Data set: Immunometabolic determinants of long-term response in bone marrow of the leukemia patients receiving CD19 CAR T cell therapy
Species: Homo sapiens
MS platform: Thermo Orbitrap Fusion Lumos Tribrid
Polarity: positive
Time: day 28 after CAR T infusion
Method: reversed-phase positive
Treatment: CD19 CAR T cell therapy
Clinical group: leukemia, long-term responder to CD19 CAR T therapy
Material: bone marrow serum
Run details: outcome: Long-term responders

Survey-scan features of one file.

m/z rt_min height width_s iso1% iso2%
125.9862 0.74 1.8e6 5 - -
145.0495 0.79 8.8e5 5 - -
126.1365 0.79 8.5e5 10 - -
105.0032 0.80 1.0e6 2 - -
123.0402 0.81 1.0e6 2 - -
132.9981 0.84 1.7e6 6 15 17
111.0094 0.85 4.9e6 6 7 3
105.0033 0.85 2.6e6 6 3 18
143.9968 0.85 2.2e6 7 - -
102.9702 0.85 2.1e6 6 - -
156.0142 0.85 1.8e6 6 13 19
263.9469 0.85 1.7e6 6 23 28
100.0243 0.85 1.7e6 4 14 22
123.0403 0.85 1.6e6 4 7 14
235.9522 0.85 1.5e6 6 - -
111.0119 0.85 1.2e6 6 - -
223.9892 0.85 1.2e6 5 24 27
237.9481 0.85 1.1e6 6 17 16
218.9838 0.85 1.1e6 5 - -
146.0298 0.85 1.0e6 6 16 17
212.9360 0.85 8.9e5 6 26 37
142.0349 0.85 7.8e5 6 - -
239.9668 0.85 7.6e5 5 - -
241.9998 0.86 1.4e6 5 21 26
167.0128 0.86 8.5e5 6 - -
216.9507 0.87 9.8e5 6 - -
149.0233 0.87 6.9e5 14 - -
279.9244 0.87 6.2e5 6 - -
153.1274 0.88 6.7e5 3 - -
129.0226 0.89 1.1e6 4 - -
215.0888 0.89 6.8e5 6 - -
312.9025 0.90 7.1e5 2 - -
318.9374 0.90 6.8e5 3 - -
454.9125 0.90 6.7e5 2 - -
522.8997 0.90 6.7e5 2 - -
244.9149 0.90 6.5e5 3 - -
334.9149 0.90 6.2e5 2 - -
204.9570 0.91 3.8e6 4 - -
220.9348 0.91 1.7e6 5 - -
612.8816 0.92 5.4e6 5 22 15
680.8689 0.92 5.2e6 5 27 20
748.8561 0.92 5.0e6 5 27 16
408.9195 0.92 4.9e6 5 20 14
544.8943 0.92 4.4e6 5 24 -
476.9066 0.92 4.3e6 5 21 -
340.9318 0.92 4.0e6 4 - -
288.9221 0.92 3.1e6 5 - -
952.8181 0.92 3.0e6 5 30 20
623.8789 0.92 2.3e6 4 39 -
628.8584 0.92 2.3e6 5 - -
424.8966 0.92 2.2e6 4 - -
764.8330 0.92 2.2e6 5 - -
492.8840 0.92 1.8e6 4 - -
589.8854 0.92 1.4e6 4 53 -
938.3111 0.92 6.8e5 3 - -
654.8668 0.92 6.7e5 2 - -
790.8407 0.92 6.2e5 2 - -
816.8434 0.93 4.4e6 5 27 18
929.8220 0.93 2.7e6 5 33 -
696.8458 0.93 2.1e6 5 - -
665.8607 0.93 2.0e6 4 - -
560.8712 0.93 1.7e6 4 - -
356.9091 0.93 1.4e6 5 - -
862.3356 0.93 1.1e6 5 111 -
261.1309 0.93 1.1e6 10 - -
692.3673 0.93 1.0e6 4 77 -
964.3169 0.93 9.7e5 3 - -
998.3105 0.93 9.1e5 3 98 -
734.3488 0.93 8.1e5 4 73 -
129.0522 0.93 7.7e5 7 - -
768.3425 0.93 7.4e5 3 78 -
884.8304 0.94 4.3e6 5 27 18
725.8600 0.94 3.2e6 4 42 -
759.8537 0.94 3.2e6 4 22 -
691.8660 0.94 3.1e6 4 25 -
793.8473 0.94 2.8e6 5 41 -
861.8345 0.94 2.6e6 5 48 -
895.8282 0.94 2.6e6 4 24 -
827.8408 0.94 2.5e6 5 26 -
657.8727 0.94 2.4e6 5 52 -
1065.7970 0.94 2.3e6 6 - -
767.8413 0.94 2.2e6 4 27 -
869.8221 0.94 2.1e6 3 - -
835.8286 0.94 2.1e6 4 - -
1020.8052 0.94 2.0e6 5 25 -
963.8153 0.94 2.0e6 4 - -
699.8544 0.94 1.9e6 5 - -
832.8201 0.94 1.9e6 5 - -
801.8352 0.94 1.9e6 4 24 -
903.8157 0.94 1.8e6 6 39 -
631.8672 0.94 1.8e6 5 - -
937.8092 0.94 1.5e6 3 - -
971.8025 0.94 1.4e6 4 60 -
1005.7972 0.94 1.4e6 3 - -
900.8072 0.94 1.4e6 6 - -
726.3614 0.94 1.3e6 3 103 -
1063.7913 0.94 1.1e6 3 - -
930.3224 0.94 1.1e6 4 80 -
1099.7876 0.94 1.1e6 3 - -
597.8733 0.94 1.1e6 3 - -
1201.7704 0.94 1.0e6 5 - -
760.3547 0.94 1.0e6 5 68 -
968.7937 0.94 1.0e6 3 - -
794.3487 0.94 9.5e5 4 124 -
896.3292 0.94 9.5e5 3 66 -
828.3423 0.94 9.0e5 4 72 -
843.8149 0.94 9.0e5 3 - -
658.3737 0.94 8.6e5 3 - -
775.8290 0.94 8.0e5 3 - -
700.3551 0.94 7.1e5 2 - -
733.8478 0.95 2.4e6 4 25 -
1031.8027 0.95 1.5e6 3 - -
449.0110 0.95 1.2e6 6 - -
1039.7893 0.95 1.1e6 4 - -
924.9212 0.95 9.2e5 3 - -
1032.3041 0.95 7.8e5 3 - -
1073.7840 0.95 7.7e5 3 - -
1029.7987 0.95 7.0e5 5 - -
741.8354 0.95 6.8e5 5 - -
478.9053 0.95 6.6e5 4 - -
1107.7779 0.95 6.0e5 3 - -
997.8096 0.96 2.6e6 6 34 -
173.0785 0.96 2.5e6 10 - -
666.9888 0.96 2.2e6 6 - -
1133.7838 0.96 2.0e6 5 - -
881.8794 0.96 1.0e6 4 - -
245.0486 0.96 8.2e5 5 - -
1229.7557 0.96 7.5e5 4 - -
181.0837 0.96 7.2e5 5 - -
177.0611 0.97 3.5e6 7 - -
217.1048 0.97 3.1e6 10 - -
599.0015 0.97 2.6e6 6 - -
718.9198 0.97 2.5e6 4 - -
1070.7873 0.97 2.4e6 4 - -
1213.2691 0.97 2.1e6 4 - -
786.9075 0.97 1.9e6 5 - -
956.8759 0.97 1.8e6 5 - -
584.9857 0.97 1.8e6 6 - -
652.9730 0.97 1.8e6 6 - -
745.9058 0.97 1.7e6 4 - -
922.8819 0.97 1.5e6 4 - -
677.9186 0.97 1.4e6 4 - -
1153.2704 0.97 1.4e6 4 80 -
643.9250 0.97 1.2e6 4 - -
195.0992 0.97 1.2e6 8 - -
915.8732 0.97 1.2e6 4 - -
1053.4492 0.97 1.1e6 3 - -
1092.8499 0.97 1.1e6 4 - -
115.0866 0.97 1.1e6 7 - -
1320.0732 0.97 1.0e6 3 - -
259.0642 0.97 9.5e5 6 - -
723.8568 0.97 8.5e5 5 - -
472.9019 0.97 8.3e5 6 - -
601.3845 0.98 5.1e6 4 38 -
155.0791 0.98 4.6e6 6 - -
327.0517 0.98 4.2e6 7 - -
531.0138 0.98 4.1e6 6 - -
1280.7543 0.98 3.9e6 3 - -
133.0971 0.98 3.2e6 10 - -
116.0706 0.98 3.1e6 10 - -
567.3905 0.98 3.1e6 4 - -
997.4756 0.98 3.0e6 4 - -
1048.1252 0.98 2.8e6 3 - -
393.0834 0.98 2.8e6 7 41 -
313.0361 0.98 2.6e6 6 - -
1088.1245 0.98 2.6e6 4 - -
1138.7739 0.98 2.4e6 3 - -
1382.7350 0.98 2.4e6 4 - -
952.1506 0.98 2.4e6 4 - -
1025.4619 0.98 2.3e6 3 - -
1348.7410 0.98 2.3e6 4 - -
463.0267 0.98 2.3e6 6 - -
516.9982 0.98 2.2e6 6 - -
929.4876 0.98 2.1e6 4 - -
752.9134 0.98 2.0e6 4 - -
870.9505 0.98 1.9e6 5 - -
1281.2564 0.98 1.7e6 3 - -
779.8993 0.98 1.7e6 4 - -
650.9326 0.98 1.6e6 4 - -
720.9604 0.98 1.6e6 6 - -
1003.1344 0.98 1.6e6 3 - -
975.1466 0.98 1.6e6 3 - -
957.4750 0.98 1.6e6 3 - -
813.8933 0.98 1.5e6 4 - -
1024.8622 0.98 1.3e6 4 - -
135.0028 0.98 1.3e6 7 - -
1161.7660 0.98 1.2e6 2 - -
1187.2624 0.98 1.2e6 3 - -
990.8685 0.98 1.2e6 4 - -
1166.7616 0.98 1.2e6 3 - -
1179.1085 0.98 1.1e6 3 - -
856.9352 0.98 1.1e6 4 - -
1116.4463 0.98 1.1e6 3 - -
1269.4239 0.98 1.1e6 3 - -
1224.0999 0.98 1.1e6 3 - -
998.1436 0.98 1.0e6 3 - -
171.0628 0.98 9.9e5 10 - -
1221.2575 0.98 9.9e5 3 - -
1048.7902 0.98 9.8e5 4 - -
609.9308 0.98 9.0e5 4 - -
1017.8558 0.98 8.3e5 3 - -
185.0421 0.98 7.5e5 6 - -
689.8631 0.98 7.3e5 6 - -
548.9517 0.98 6.4e5 5 - -
990.7864 0.99 5.2e6 4 - -
1212.7672 0.99 5.0e6 4 23 -
1043.3013 0.99 5.0e6 4 93 -
745.3461 0.99 4.7e6 4 66 -
1084.7815 0.99 4.6e6 4 25 -
178.2899 0.99 4.3e6 3 - -
1111.2892 0.99 4.2e6 3 71 -
1077.2953 0.99 3.8e6 4 71 -
1118.7742 0.99 3.8e6 4 - -
881.3203 0.99 3.7e6 4 70 -
1314.7488 0.99 3.7e6 4 - -
949.3079 0.99 3.0e6 4 74 -
1020.1375 0.99 2.8e6 3 - -
1220.7557 0.99 2.8e6 4 - -
1145.2825 0.99 2.8e6 4 - -
1179.2762 0.99 2.6e6 3 - -
983.3012 0.99 2.6e6 3 81 -
734.9762 0.99 2.4e6 5 - -
1093.4498 0.99 2.4e6 3 - -
802.9635 0.99 2.3e6 6 - -
609.3712 0.99 2.2e6 4 - -
1051.2886 0.99 2.2e6 4 79 -
1161.4369 0.99 2.0e6 2 - -
684.9262 0.99 2.0e6 4 - -
1254.7483 0.99 2.0e6 3 - -
888.8882 0.99 2.0e6 4 - -
956.7935 0.99 1.9e6 3 - -
820.9012 0.99 1.8e6 5 - -
1043.1340 0.99 1.7e6 3 - -
1247.2633 0.99 1.7e6 3 - -
949.8677 0.99 1.6e6 3 - -
1288.7416 0.99 1.4e6 4 - -
1206.7622 0.99 1.3e6 3 - -
100.7583 0.99 1.3e6 4 - -
1322.7354 0.99 1.3e6 4 - -
847.8858 0.99 1.3e6 5 - -
1024.7804 0.99 1.2e6 4 98 -
1094.1180 0.99 1.2e6 3 - -
938.9375 0.99 9.9e5 4 - -
1156.7796 0.99 9.7e5 5 - -
1043.4689 0.99 9.5e5 4 - -
1139.1087 0.99 9.5e5 3 - -
655.8703 0.99 9.1e5 7 - -
794.8942 0.99 9.1e5 3 - -
1184.4320 0.99 8.9e5 4 - -
245.0996 0.99 8.4e5 6 - -
175.0674 0.99 8.3e5 6 - -
757.8512 0.99 7.7e5 5 - -
1160.7544 0.99 7.5e5 4 - -
813.3334 1.00 5.0e6 4 59 -
574.8757 1.00 4.7e6 4 - -
779.3395 1.00 4.4e6 4 68 -
847.3267 1.00 4.1e6 4 67 -
677.3586 1.00 4.0e6 4 77 -
178.2871 1.00 3.8e6 5 - -
1152.7676 1.00 3.8e6 3 29 -
711.3522 1.00 3.6e6 4 88 -
820.8193 1.00 3.5e6 3 32 -
1017.2944 1.00 3.5e6 3 69 -
643.3650 1.00 3.4e6 3 57 -
1186.7604 1.00 3.2e6 4 - -
915.3139 1.00 3.1e6 4 76 -
1058.7739 1.00 3.1e6 4 - -
888.8057 1.00 2.9e6 4 31 -
1126.7615 1.00 2.8e6 3 - -
616.8566 1.00 2.1e6 3 - -
532.8952 1.00 2.1e6 4 - -
1002.7994 1.00 1.9e6 4 - -
753.3326 1.00 1.5e6 2 74 -
1092.7667 1.00 1.5e6 3 - -
395.0391 1.00 1.5e6 6 - -
201.0733 1.00 1.3e6 11 - -
257.1625 1.00 1.2e6 7 - -
310.9131 1.01 4.0e6 4 - -
174.9381 1.01 3.3e6 4 - -
164.9205 1.01 1.8e6 3 - -
734.8147 1.02 4.1e6 2 - -
666.8277 1.02 4.1e6 2 - -
219.0831 1.02 3.3e6 2 - -
200.0407 1.02 3.2e6 3 - -
706.8362 1.02 2.8e6 2 - -
178.0588 1.02 2.4e6 3 - -
244.9236 1.02 2.0e6 5 - -
197.1010 1.02 2.0e6 2 - -
208.8909 1.03 3.0e6 2 - -
188.1395 1.03 2.7e6 2 - -
161.1285 1.03 2.7e6 8 - -
174.1238 1.03 1.8e6 2 - -
189.1347 1.03 1.1e6 3 - -
148.0038 1.04 5.0e6 2 - -
206.8938 1.04 4.5e6 2 - -
177.0247 1.04 4.0e6 2 - -
170.0924 1.04 4.0e6 2 - -
134.0188 1.04 3.2e6 2 - -
207.0141 1.04 2.5e6 2 - -
110.0712 1.04 1.7e6 5 - -
263.0130 1.04 1.5e6 3 - -
142.0474 1.05 1.4e6 2 - -
145.0494 1.05 8.7e5 2 - -
164.0291 1.05 5.3e6 2 - -
120.0654 1.05 3.8e6 3 - -
273.9618 1.05 1.1e6 3 - -
329.9234 1.05 9.2e5 3 - -
170.0422 1.06 5.4e6 3 - -
214.0061 1.06 5.0e6 3 5 -
271.9648 1.06 3.8e6 3 - -
227.1251 1.06 2.9e6 2 - -
198.0848 1.06 2.9e6 3 - -
176.1029 1.06 2.7e6 3 - -
159.0764 1.06 2.0e6 3 - -
219.0265 1.06 1.9e6 5 - -
376.9281 1.06 1.7e6 4 - -
494.8424 1.06 1.4e6 5 - -
220.0668 1.06 1.2e6 3 - -
316.1113 1.06 1.0e6 2 - -
496.8395 1.06 8.7e5 5 - -
492.8451 1.06 8.5e5 4 - -
163.1092 1.06 8.2e5 2 - -
447.8374 1.06 6.7e5 3 - -
249.9827 1.06 6.1e5 2 - -
280.0918 1.07 4.7e6 3 9 -
261.0110 1.07 4.1e6 3 - -
318.9697 1.07 2.6e6 3 6 63
378.9251 1.07 1.5e6 4 - -
499.0328 1.07 1.3e6 2 - -
263.0080 1.07 1.2e6 3 - -
338.0505 1.07 1.1e6 3 - -
127.0389 1.07 9.9e5 10 - -
441.0741 1.07 8.9e5 3 - -
325.1126 1.07 8.9e5 2 - -
205.0678 1.07 7.6e5 3 - -
616.9470 1.07 6.7e5 2 - -
501.0300 1.07 6.3e5 3 - -
146.0811 1.08 8.8e5 3 - -
198.0971 1.08 7.2e5 3 - -
119.0894 1.10 4.6e6 3 2 -
203.1500 1.10 1.7e6 2 - -
160.0967 1.10 1.1e6 3 - -
249.1557 1.10 8.4e5 2 - -
309.1293 1.10 7.5e5 3 - -
365.1053 1.11 1.8e6 3 14 -
116.0706 1.12 3.8e6 2 - -
181.0084 1.12 1.3e6 3 - -
173.0420 1.13 1.3e6 6 - -
141.0658 1.13 9.0e5 5 - -
276.1190 1.14 1.5e6 3 11 -
298.1012 1.14 7.5e5 3 - -
427.0952 1.14 6.0e5 3 - -
117.0738 1.15 5.2e6 3 7 -
160.0345 1.15 2.4e6 2 - -
527.1581 1.16 6.6e5 4 18 -
146.1175 1.17 1.0e6 3 - -
143.0815 1.17 7.0e5 2 - -
339.9961 1.18 1.3e6 3 - -
150.9978 1.18 1.2e6 3 - -
215.0526 1.18 7.8e5 3 - -
126.1364 1.18 6.2e5 10 - -
351.1262 1.18 6.0e5 3 - -
341.9939 1.19 1.1e6 3 - -
153.1273 1.19 7.9e5 10 - -
246.0908 1.20 3.0e6 3 8 -
296.0469 1.20 2.0e6 3 10 34
189.0734 1.20 1.3e6 3 - -
110.0600 1.20 1.2e6 2 - -
175.1077 1.22 1.2e6 3 - -
180.0066 1.22 1.2e6 3 - -
229.1184 1.23 1.0e6 3 - -
174.0196 1.23 6.1e5 3 - -
268.2455 1.24 1.4e6 20 - -
153.1273 1.24 7.3e5 3 19 -
346.0094 1.27 1.2e6 6 12 -
147.0762 1.27 9.2e5 7 - -
145.0493 1.27 9.1e5 5 - -
146.0810 1.27 4.3e6 3 7 -
337.0147 1.27 2.0e6 6 14 -
358.9966 1.27 1.6e6 6 14 -
223.0638 1.27 1.4e6 30 - -
367.9914 1.27 6.8e5 5 - -
113.9636 1.28 9.6e5 3 - -
138.9860 1.28 8.1e5 3 - -
137.9868 1.29 8.7e5 5 - -
175.0036 1.29 8.6e5 4 - -
125.9862 1.30 9.6e5 5 - -
153.0216 1.30 8.9e5 5 - -
173.0784 1.30 7.6e5 5 - -
188.1282 1.30 7.6e5 3 - -
393.0022 1.31 1.7e6 5 19 -
414.9843 1.31 1.1e6 5 17 -
114.0661 1.31 9.1e5 5 - -
371.0201 1.32 3.3e6 5 16 5
178.9928 1.32 1.0e6 3 - -
153.9978 1.32 8.5e5 6 - -
166.0838 1.32 8.2e5 3 - -
157.0107 1.32 7.9e5 3 - -
140.9820 1.32 7.4e5 5 - -
116.9661 1.33 3.4e6 6 - -
